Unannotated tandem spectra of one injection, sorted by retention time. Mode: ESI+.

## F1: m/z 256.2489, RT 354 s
256.249 | 100 / 229.042 | 4 / 211.035 | 2 / 183.034 | 4 / 172.150 | 3 / 158.132 | 3 / 130.096 | 4 / 128.024 | 3 / 116.077 | 7 / 102.061 | 11 / 88.044 | 11 / 85.069 | 2 / 83.052 | 2 / 74.024 | 2

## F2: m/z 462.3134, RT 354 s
462.314 | 100 / 460.300 | 2 / 353.195 | 1 / 352.200 | 4 / 351.185 | 5 / 350.184 | 20 / 299.043 | 2 / 225.035 | 1

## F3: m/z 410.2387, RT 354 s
410.240 | 16 / 312.285 | 15 / 311.283 | 100 / 223.076 | 3

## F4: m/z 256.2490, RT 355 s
256.248 | 100 / 229.042 | 3 / 211.032 | 2 / 186.166 | 1 / 155.037 | 2 / 144.112 | 2 / 130.095 | 3 / 116.079 | 5 / 103.064 | 2 / 102.062 | 10 / 95.055 | 2 / 88.043 | 11 / 74.027 | 2 / 69.036 | 1

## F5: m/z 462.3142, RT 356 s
462.314 | 100 / 352.198 | 2 / 351.186 | 5 / 350.184 | 18 / 333.159 | 2 / 238.058 | 1 / 223.047 | 1 / 86.066 | 1

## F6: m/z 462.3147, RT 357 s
462.314 | 100 / 459.352 | 1 / 427.246 | 1 / 353.202 | 1 / 352.204 | 3 / 351.187 | 4 / 350.183 | 13 / 333.153 | 2 / 299.053 | 1 / 238.048 | 1 / 225.023 | 1 / 220.037 | 1

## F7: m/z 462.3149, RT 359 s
462.314 | 100 / 460.291 | 1 / 459.353 | 1 / 352.196 | 1 / 351.189 | 2 / 350.186 | 15 / 334.158 | 1 / 238.052 | 1

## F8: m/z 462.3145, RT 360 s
462.314 | 100 / 460.352 | 1 / 460.286 | 1 / 459.351 | 3 / 459.305 | 1 / 381.293 | 1 / 352.195 | 1 / 351.183 | 3 / 350.183 | 13 / 341.295 | 1 / 333.156 | 1 / 317.184 | 1 / 223.051 | 1

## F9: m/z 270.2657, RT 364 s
270.265 | 100 / 268.144 | 4 / 116.082 | 4 / 102.062 | 12 / 95.054 | 4 / 88.045 | 4

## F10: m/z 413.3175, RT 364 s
413.316 | 100 / 411.188 | 4 / 312.289 | 8 / 311.283 | 70 / 119.058 | 5

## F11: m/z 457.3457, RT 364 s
457.344 | 100 / 180.046 | 6 / 152.047 | 9

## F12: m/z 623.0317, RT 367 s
623.031 | 91 / 558.014 | 34 / 541.006 | 9 / 540.004 | 100 / 477.986 | 35 / 475.989 | 22 / 457.980 | 7 / 455.983 | 19 / 415.965 | 14 / 413.970 | 13 / 393.964 | 23 / 351.949 | 8 / 331.944 | 13 / 289.932 | 6

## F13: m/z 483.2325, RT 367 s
483.231 | 100 / 481.364 | 32 / 480.354 | 4 / 329.230 | 6 / 283.258 | 5 / 144.914 | 4 / 142.913 | 69

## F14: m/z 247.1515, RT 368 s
165.090 | 8 / 154.051 | 21 / 149.064 | 5 / 148.063 | 20 / 125.063 | 8 / 124.060 | 100 / 120.053 | 11 / 107.031 | 7 / 98.031 | 4 / 83.028 | 4

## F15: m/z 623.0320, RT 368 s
623.032 | 82 / 558.016 | 33 / 541.005 | 10 / 540.004 | 100 / 477.985 | 38 / 475.990 | 22 / 457.977 | 6 / 455.983 | 21 / 415.966 | 14 / 413.971 | 14 / 393.964 | 26 / 351.950 | 10 / 331.944 | 13 / 289.930 | 7

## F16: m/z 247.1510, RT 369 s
172.089 | 7 / 165.090 | 5 / 154.048 | 17 / 153.044 | 5 / 148.064 | 18 / 125.064 | 11 / 124.060 | 100 / 120.054 | 32 / 107.033 | 9 / 103.025 | 5 / 98.029 | 6 / 83.027 | 6 / 70.031 | 5

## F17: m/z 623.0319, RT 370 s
623.032 | 86 / 558.015 | 37 / 541.007 | 10 / 540.004 | 100 / 477.985 | 41 / 475.989 | 23 / 457.978 | 6 / 455.982 | 21 / 415.966 | 12 / 413.971 | 18 / 393.964 | 25 / 351.951 | 10 / 331.943 | 13 / 289.931 | 8

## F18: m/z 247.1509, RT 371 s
165.088 | 7 / 154.050 | 29 / 148.063 | 23 / 125.062 | 5 / 124.060 | 100 / 120.055 | 27 / 107.031 | 11 / 98.030 | 10 / 83.028 | 6

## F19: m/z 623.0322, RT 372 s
623.031 | 84 / 558.015 | 32 / 541.006 | 11 / 540.003 | 100 / 477.985 | 38 / 475.989 | 23 / 457.979 | 5 / 455.982 | 22 / 415.966 | 15 / 413.970 | 15 / 393.963 | 23 / 351.950 | 11 / 331.944 | 14 / 289.931 | 7

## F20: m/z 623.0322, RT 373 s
623.031 | 81 / 558.015 | 31 / 541.005 | 10 / 540.003 | 100 / 477.985 | 36 / 475.990 | 23 / 457.980 | 7 / 455.982 | 17 / 415.966 | 14 / 413.970 | 14 / 393.963 | 23 / 351.950 | 10 / 331.943 | 13 / 289.931 | 7

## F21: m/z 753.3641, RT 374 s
753.363 | 100 / 751.454 | 3 / 558.272 | 2 / 388.825 | 1 / 360.184 | 1 / 263.123 | 1 / 198.954 | 1

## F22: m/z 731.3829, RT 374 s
731.381 | 100 / 716.382 | 2 / 715.379 | 5 / 714.379 | 7 / 675.326 | 4 / 658.321 | 1 / 644.019 | 2 / 567.258 | 1 / 521.308 | 1 / 520.294 | 6 / 504.264 | 1 / 211.060 | 2 / 195.065 | 1 / 194.981 | 3

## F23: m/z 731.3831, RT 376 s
731.383 | 100 / 729.381 | 2 / 729.341 | 2 / 715.378 | 4 / 714.379 | 8 / 677.312 | 4 / 676.326 | 3 / 675.313 | 3 / 644.012 | 4 / 521.302 | 3 / 520.302 | 8 / 211.059 | 4 / 197.109 | 2 / 194.982 | 10

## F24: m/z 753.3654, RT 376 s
753.365 | 100 / 751.450 | 5 / 750.452 | 4 / 750.384 | 3 / 579.537 | 5 / 360.181 | 6 / 263.125 | 4 / 194.983 | 5

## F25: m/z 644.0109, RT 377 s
642.412 | 49 / 641.936 | 18 / 641.409 | 100 / 311.281 | 4 / 284.253 | 4 / 283.251 | 13 / 255.220 | 4

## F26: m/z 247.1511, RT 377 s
172.089 | 5 / 165.091 | 9 / 154.049 | 20 / 148.062 | 40 / 125.066 | 9 / 124.059 | 100 / 120.053 | 26 / 107.031 | 20 / 98.029 | 14

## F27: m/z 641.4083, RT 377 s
641.411 | 100 / 639.391 | 19 / 606.888 | 2 / 557.354 | 2 / 311.282 | 6 / 284.254 | 3 / 283.250 | 26 / 255.216 | 6

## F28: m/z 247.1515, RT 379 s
189.093 | 6 / 165.089 | 7 / 154.050 | 23 / 149.068 | 5 / 148.063 | 21 / 124.061 | 100 / 120.054 | 16 / 107.031 | 7 / 103.024 | 6 / 98.029 | 8 / 83.027 | 4

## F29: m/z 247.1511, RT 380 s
165.092 | 11 / 154.050 | 13 / 153.041 | 3 / 149.061 | 4 / 148.064 | 23 / 125.062 | 8 / 124.060 | 100 / 121.056 | 4 / 120.053 | 24 / 107.031 | 8 / 103.023 | 9 / 98.029 | 10 / 83.028 | 3 / 70.030 | 6

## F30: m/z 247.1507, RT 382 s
172.090 | 4 / 165.090 | 9 / 154.050 | 16 / 153.044 | 5 / 148.063 | 32 / 125.064 | 6 / 124.060 | 100 / 120.053 | 27 / 112.001 | 5 / 107.032 | 8 / 103.025 | 6 / 98.028 | 11 / 83.027 | 5 / 70.030 | 6

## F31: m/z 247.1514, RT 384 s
189.093 | 6 / 166.094 | 4 / 165.091 | 14 / 154.051 | 8 / 153.038 | 4 / 148.063 | 26 / 125.063 | 5 / 124.060 | 100 / 121.055 | 5 / 120.053 | 34 / 107.032 | 9 / 98.031 | 13

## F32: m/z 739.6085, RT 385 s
385.226 | 11 / 383.296 | 4 / 382.293 | 27 / 381.290 | 100

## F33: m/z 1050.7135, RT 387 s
1050.714 | 96 / 937.632 | 18 / 709.513 | 20 / 700.471 | 41 / 699.467 | 100 / 596.426 | 33 / 568.370 | 23 / 483.340 | 35 / 465.328 | 20 / 455.280 | 73 / 370.251 | 18 / 342.192 | 36 / 227.159 | 23 / 86.064 | 17

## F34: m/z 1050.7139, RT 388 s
1050.714 | 75 / 937.633 | 17 / 700.468 | 35 / 699.467 | 100 / 596.428 | 41 / 568.369 | 18 / 483.338 | 28 / 465.328 | 23 / 455.283 | 59 / 352.239 | 22 / 342.193 | 37 / 245.169 | 17 / 227.159 | 30 / 86.064 | 17

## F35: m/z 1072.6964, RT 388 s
1072.695 | 100

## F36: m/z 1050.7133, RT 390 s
1050.713 | 100 / 938.638 | 18 / 937.629 | 22 / 700.469 | 38 / 699.466 | 90 / 681.457 | 18 / 596.426 | 31 / 568.371 | 24 / 483.340 | 33 / 465.329 | 25 / 455.280 | 67 / 352.238 | 21 / 342.192 | 30 / 227.160 | 22

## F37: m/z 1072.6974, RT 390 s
1072.696 | 100

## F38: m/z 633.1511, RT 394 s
633.149 | 100 / 358.062 | 3 / 357.058 | 3 / 356.063 | 4 / 355.060 | 4 / 301.047 | 4 / 300.054 | 2 / 299.052 | 2 / 286.996 | 3 / 285.996 | 2 / 225.025 | 2 / 224.046 | 2 / 223.047 | 3 / 194.984 | 3

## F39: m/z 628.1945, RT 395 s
625.039 | 12 / 371.091 | 25 / 360.019 | 16 / 359.018 | 32 / 357.057 | 28 / 356.061 | 36 / 355.060 | 100 / 299.048 | 64 / 285.995 | 15 / 284.995 | 42 / 281.035 | 15 / 266.986 | 14 / 225.026 | 32 / 223.046 | 58

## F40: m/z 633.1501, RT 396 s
633.150 | 100 / 361.017 | 2 / 360.019 | 3 / 359.020 | 2 / 357.061 | 8 / 356.058 | 2 / 355.060 | 4 / 301.044 | 3 / 299.048 | 5 / 286.995 | 4 / 284.998 | 3 / 224.045 | 3 / 223.045 | 4 / 194.984 | 2

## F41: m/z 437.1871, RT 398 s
437.187 | 100 / 435.272 | 5 / 435.237 | 5 / 326.203 | 7 / 303.112 | 5 / 293.126 | 4 / 229.137 | 34 / 211.128 | 11 / 183.128 | 16 / 126.030 | 6 / 70.030 | 5

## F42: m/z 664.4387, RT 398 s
664.438 | 100 / 662.454 | 3 / 661.487 | 3 / 661.360 | 4 / 622.032 | 2 / 523.485 | 3 / 312.282 | 2 / 311.283 | 28 / 309.269 | 3 / 284.255 | 2 / 283.250 | 24 / 242.837 | 2 / 188.086 | 2 / 166.069 | 2

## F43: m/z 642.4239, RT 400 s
642.424 | 100 / 640.591 | 29 / 640.386 | 3 / 640.260 | 3 / 639.409 | 4 / 312.284 | 6 / 311.282 | 15 / 284.254 | 15 / 283.251 | 41 / 255.218 | 17 / 177.087 | 4 / 166.065 | 3 / 155.078 | 3 / 144.050 | 4

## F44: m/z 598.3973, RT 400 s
598.397 | 100 / 596.595 | 3 / 596.336 | 1 / 595.337 | 1 / 595.265 | 1 / 461.263 | 1 / 421.230 | 1 / 312.312 | 2 / 299.247 | 1 / 177.092 | 1 / 171.041 | 1 / 144.052 | 1 / 133.057 | 2 / 89.028 | 1

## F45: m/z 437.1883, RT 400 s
437.188 | 100 / 435.233 | 9 / 326.201 | 10 / 229.137 | 20 / 211.128 | 4 / 183.129 | 8 / 123.088 | 5

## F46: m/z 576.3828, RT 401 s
576.383 | 100 / 574.373 | 1 / 573.447 | 1 / 377.199 | 1 / 210.097 | 1 / 188.083 | 1 / 177.089 | 2 / 166.068 | 1 / 144.055 | 1 / 133.060 | 2 / 89.028 | 1 / 86.064 | 1

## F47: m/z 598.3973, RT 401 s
598.397 | 100 / 596.598 | 5 / 596.418 | 1 / 595.344 | 1 / 312.310 | 2 / 283.246 | 1 / 240.072 | 1 / 181.066 | 1 / 177.090 | 1 / 166.064 | 1 / 144.055 | 2 / 97.069 | 1

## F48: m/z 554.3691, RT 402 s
554.369 | 100 / 552.373 | 2 / 551.631 | 6 / 551.506 | 3 / 551.403 | 2 / 551.350 | 2 / 326.200 | 3 / 324.215 | 2 / 229.138 | 16 / 221.121 | 1 / 211.127 | 6 / 183.128 | 3 / 177.089 | 2 / 133.062 | 1

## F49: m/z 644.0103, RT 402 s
642.423 | 100 / 641.589 | 4 / 640.586 | 5 / 311.282 | 9 / 284.256 | 13 / 283.253 | 26 / 255.216 | 7

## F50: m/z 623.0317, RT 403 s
623.031 | 83 / 620.911 | 13 / 620.411 | 21 / 558.015 | 32 / 541.007 | 10 / 540.004 | 100 / 477.985 | 41 / 475.989 | 21 / 455.982 | 22 / 415.966 | 14 / 413.970 | 17 / 393.963 | 26 / 331.943 | 15 / 289.929 | 9

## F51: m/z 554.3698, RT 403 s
554.370 | 100 / 552.631 | 2 / 552.377 | 4 / 551.625 | 5 / 551.498 | 4 / 551.328 | 2 / 326.196 | 6 / 324.214 | 2 / 244.116 | 3 / 230.139 | 2 / 229.137 | 15 / 211.125 | 8 / 183.129 | 4 / 133.059 | 4

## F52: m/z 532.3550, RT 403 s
532.356 | 100 / 530.334 | 5 / 529.421 | 1 / 529.220 | 1 / 525.283 | 1 / 496.304 | 2 / 495.295 | 12 / 473.307 | 1 / 417.249 | 2 / 362.189 | 2 / 361.180 | 3 / 177.094 | 2 / 133.061 | 2 / 89.027 | 3

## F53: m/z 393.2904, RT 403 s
393.287 | 22 / 391.202 | 7 / 177.068 | 6 / 150.000 | 17 / 148.999 | 100

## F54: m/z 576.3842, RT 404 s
576.384 | 100 / 573.473 | 2 / 573.407 | 2 / 177.092 | 2 / 166.069 | 2

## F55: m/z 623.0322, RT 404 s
623.031 | 81 / 558.015 | 29 / 541.006 | 9 / 540.004 | 100 / 477.986 | 36 / 475.990 | 23 / 457.978 | 6 / 455.982 | 21 / 415.967 | 13 / 413.970 | 15 / 393.964 | 23 / 351.950 | 8 / 331.943 | 13 / 289.931 | 7

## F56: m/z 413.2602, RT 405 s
413.259 | 15 / 411.337 | 100 / 311.288 | 6 / 302.129 | 4 / 301.130 | 11 / 299.243 | 5 / 188.998 | 5 / 170.987 | 3 / 119.058 | 10 / 116.045 | 4

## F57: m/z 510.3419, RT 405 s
510.341 | 100 / 495.429 | 4 / 299.245 | 21 / 285.225 | 4 / 283.248 | 8 / 271.212 | 18 / 257.253 | 6 / 256.247 | 20 / 255.073 | 4 / 246.225 | 4 / 243.216 | 4 / 190.100 | 7 / 184.869 | 4 / 171.042 | 13

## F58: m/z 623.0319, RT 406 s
623.032 | 94 / 558.015 | 35 / 541.006 | 11 / 540.004 | 100 / 477.985 | 39 / 475.990 | 21 / 457.977 | 7 / 455.983 | 20 / 415.966 | 13 / 413.971 | 14 / 393.963 | 22 / 351.950 | 9 / 331.944 | 13 / 289.931 | 6

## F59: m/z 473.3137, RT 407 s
418.250 | 6 / 417.250 | 14 / 363.188 | 5 / 362.187 | 20 / 361.184 | 100 / 339.321 | 3 / 306.121 | 12 / 305.118 | 47 / 250.056 | 4 / 249.052 | 24

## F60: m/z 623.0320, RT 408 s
623.031 | 97 / 558.015 | 36 / 541.006 | 10 / 540.004 | 100 / 477.985 | 37 / 475.988 | 22 / 457.977 | 6 / 455.983 | 23 / 415.966 | 13 / 413.970 | 14 / 393.964 | 20 / 351.952 | 9 / 331.943 | 13 / 289.931 | 6

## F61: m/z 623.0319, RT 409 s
623.032 | 91 / 558.015 | 30 / 541.006 | 9 / 540.005 | 100 / 477.985 | 38 / 475.990 | 21 / 457.978 | 6 / 455.982 | 18 / 415.966 | 13 / 413.972 | 12 / 393.963 | 22 / 351.951 | 8 / 331.945 | 11 / 289.931 | 6

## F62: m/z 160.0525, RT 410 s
160.054 | 42 / 158.038 | 5 / 144.050 | 10 / 143.048 | 26 / 142.042 | 6 / 132.056 | 19 / 131.046 | 8 / 130.038 | 100 / 118.037 | 9 / 117.028 | 13 / 115.026 | 38

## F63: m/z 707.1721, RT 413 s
707.172 | 100 / 705.480 | 2 / 431.082 | 3 / 361.026 | 2 / 360.014 | 2 / 359.016 | 2 / 357.061 | 5 / 356.062 | 4 / 355.063 | 4 / 300.054 | 2 / 299.053 | 2 / 286.995 | 3 / 285.003 | 2 / 223.047 | 3

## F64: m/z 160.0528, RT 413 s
160.052 | 44 / 158.034 | 6 / 143.049 | 30 / 142.037 | 8 / 132.055 | 18 / 131.043 | 14 / 130.039 | 100 / 120.024 | 5 / 117.029 | 20 / 115.026 | 33

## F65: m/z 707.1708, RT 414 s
707.170 | 100 / 537.482 | 2 / 361.023 | 2 / 360.017 | 1 / 359.023 | 1 / 357.061 | 7 / 356.059 | 5 / 355.061 | 4 / 301.047 | 3 / 300.049 | 1 / 299.053 | 2 / 225.027 | 2 / 224.046 | 1 / 223.045 | 2

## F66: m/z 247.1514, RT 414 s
165.092 | 6 / 155.054 | 3 / 154.049 | 5 / 148.062 | 28 / 125.063 | 12 / 124.060 | 100 / 120.053 | 11 / 103.023 | 4 / 98.030 | 4 / 70.030 | 4

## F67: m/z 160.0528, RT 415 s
160.051 | 19 / 158.036 | 5 / 143.048 | 31 / 142.040 | 6 / 132.055 | 25 / 131.043 | 11 / 130.039 | 100 / 120.026 | 5 / 117.029 | 17 / 116.031 | 6 / 115.027 | 19 / 103.024 | 4 / 91.021 | 4

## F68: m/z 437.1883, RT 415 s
437.189 | 100 / 435.298 | 6 / 326.196 | 9 / 229.137 | 24 / 211.130 | 10 / 183.127 | 18 / 136.051 | 7 / 126.026 | 6

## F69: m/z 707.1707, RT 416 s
707.171 | 100 / 537.487 | 2 / 537.446 | 2 / 361.017 | 2 / 359.020 | 2 / 357.058 | 6 / 356.061 | 3 / 355.062 | 2 / 301.047 | 2 / 299.050 | 3 / 286.995 | 2 / 284.999 | 2 / 225.027 | 2 / 223.047 | 2

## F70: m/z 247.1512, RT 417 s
245.112 | 3 / 172.089 | 4 / 165.090 | 8 / 154.051 | 5 / 148.062 | 30 / 125.062 | 8 / 124.060 | 100 / 120.052 | 15 / 107.031 | 6 / 98.027 | 4 / 83.028 | 3

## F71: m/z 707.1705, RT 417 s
707.171 | 100 / 705.482 | 2 / 646.464 | 5 / 607.390 | 3 / 538.485 | 3 / 537.481 | 5 / 373.093 | 3 / 361.021 | 4 / 357.058 | 6 / 355.058 | 3 / 301.045 | 3 / 299.046 | 4 / 281.034 | 2 / 149.022 | 3

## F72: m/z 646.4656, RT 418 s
646.466 | 100 / 644.009 | 2 / 643.387 | 1 / 552.502 | 1 / 535.335 | 2 / 534.340 | 9 / 524.476 | 2 / 453.390 | 2 / 194.984 | 8 / 184.869 | 2 / 155.117 | 1 / 140.045 | 1

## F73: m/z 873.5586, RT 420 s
873.560 | 100 / 647.361 | 1 / 646.473 | 1 / 646.346 | 2 / 645.346 | 6 / 632.334 | 2 / 631.332 | 6 / 510.454 | 1 / 509.454 | 1 / 299.243 | 2 / 285.229 | 1

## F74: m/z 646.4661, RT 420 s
646.466 | 100 / 644.495 | 2 / 643.482 | 2 / 551.501 | 2 / 545.446 | 2 / 535.340 | 3 / 534.339 | 11 / 523.464 | 2 / 422.200 | 2 / 194.982 | 12 / 184.865 | 2 / 155.118 | 2

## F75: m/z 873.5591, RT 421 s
873.560 | 100 / 646.347 | 1 / 645.349 | 5 / 632.330 | 3 / 631.332 | 6 / 365.101 | 2 / 300.247 | 2 / 299.244 | 2 / 285.228 | 1

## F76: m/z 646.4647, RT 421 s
646.466 | 100 / 644.477 | 2 / 644.008 | 2 / 536.352 | 2 / 535.340 | 3 / 534.337 | 8 / 523.473 | 3 / 453.384 | 5 / 422.209 | 2 / 194.983 | 11

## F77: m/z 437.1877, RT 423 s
437.187 | 100 / 435.375 | 12 / 435.271 | 7 / 435.189 | 6 / 326.197 | 31 / 267.095 | 7 / 229.140 | 16 / 195.082 | 5 / 184.868 | 7 / 183.127 | 10 / 173.006 | 5 / 70.029 | 9

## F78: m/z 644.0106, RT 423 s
642.418 | 11 / 641.584 | 11 / 640.581 | 11 / 640.440 | 11 / 534.337 | 13 / 523.463 | 9 / 311.281 | 18 / 284.254 | 26 / 283.249 | 100 / 279.106 | 8 / 256.222 | 10 / 255.219 | 25 / 194.982 | 15 / 95.054 | 9

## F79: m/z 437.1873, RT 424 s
437.186 | 100 / 435.376 | 7 / 434.329 | 4 / 326.197 | 6 / 303.119 | 5 / 229.138 | 27 / 211.126 | 5 / 184.869 | 5 / 183.130 | 9

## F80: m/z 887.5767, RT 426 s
887.575 | 100 / 647.346 | 1 / 646.348 | 2 / 645.347 | 8 / 524.472 | 1 / 300.250 | 1 / 299.246 | 2

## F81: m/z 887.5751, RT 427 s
887.576 | 100 / 647.352 | 1 / 646.348 | 3 / 645.347 | 11 / 524.472 | 1 / 300.250 | 1 / 299.248 | 2

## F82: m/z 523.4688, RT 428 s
523.470 | 100 / 299.249 | 10 / 151.123 | 16 / 137.107 | 14 / 123.088 | 18 / 111.090 | 11 / 111.050 | 10 / 109.071 | 22 / 95.053 | 32 / 85.068 | 14 / 83.053 | 11

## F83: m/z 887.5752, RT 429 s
887.575 | 100 / 647.346 | 1 / 646.350 | 4 / 645.347 | 11 / 524.474 | 1 / 300.249 | 1 / 299.248 | 2

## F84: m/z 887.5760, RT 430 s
887.574 | 100 / 647.351 | 1 / 646.350 | 3 / 645.347 | 9 / 523.468 | 1 / 300.250 | 1 / 299.246 | 2

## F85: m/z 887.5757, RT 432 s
887.576 | 100 / 647.353 | 1 / 646.350 | 3 / 645.344 | 9 / 365.091 | 1 / 347.085 | 1 / 300.247 | 2 / 299.245 | 3

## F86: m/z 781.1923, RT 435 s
781.190 | 100 / 373.091 | 5 / 361.016 | 4 / 360.020 | 4 / 359.018 | 4 / 357.060 | 10 / 356.058 | 8 / 355.061 | 13 / 301.049 | 4 / 300.046 | 3 / 299.052 | 6 / 284.996 | 3 / 225.046 | 4 / 223.045 | 4

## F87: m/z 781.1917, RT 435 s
781.190 | 100 / 431.084 | 3 / 360.017 | 4 / 359.021 | 4 / 357.058 | 8 / 356.061 | 9 / 355.061 | 10 / 301.047 | 3 / 300.050 | 4 / 299.048 | 6 / 285.994 | 3 / 285.000 | 3 / 224.046 | 3 / 223.045 | 4

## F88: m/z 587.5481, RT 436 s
587.550 | 100 / 585.470 | 43 / 585.078 | 2 / 558.016 | 5 / 437.188 | 4 / 413.969 | 3 / 233.135 | 2 / 211.126 | 2

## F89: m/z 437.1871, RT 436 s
437.189 | 100 / 379.132 | 4 / 326.193 | 9 / 267.096 | 5 / 235.116 | 5 / 229.138 | 16 / 211.127 | 5 / 184.872 | 5 / 179.062 | 5 / 98.029 | 4 / 86.064 | 6 / 70.029 | 8

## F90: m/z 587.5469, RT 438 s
587.548 | 100 / 586.041 | 3 / 585.472 | 55 / 558.013 | 12 / 437.188 | 9 / 123.016 | 2

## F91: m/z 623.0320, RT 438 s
623.032 | 76 / 558.014 | 30 / 541.005 | 10 / 540.004 | 100 / 477.985 | 37 / 475.990 | 20 / 457.978 | 7 / 455.982 | 18 / 415.965 | 12 / 413.970 | 14 / 393.964 | 26 / 351.951 | 10 / 331.943 | 13 / 289.929 | 8

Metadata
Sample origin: Staphylococcus sp.
MS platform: impact HD
This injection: medium: TSB; extract: SPE HLB, 100% MeOH elution; material: culture extract of skin isolate; setting: human skin isolate
Data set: Human Skin Microbiome Isolates
MassIVE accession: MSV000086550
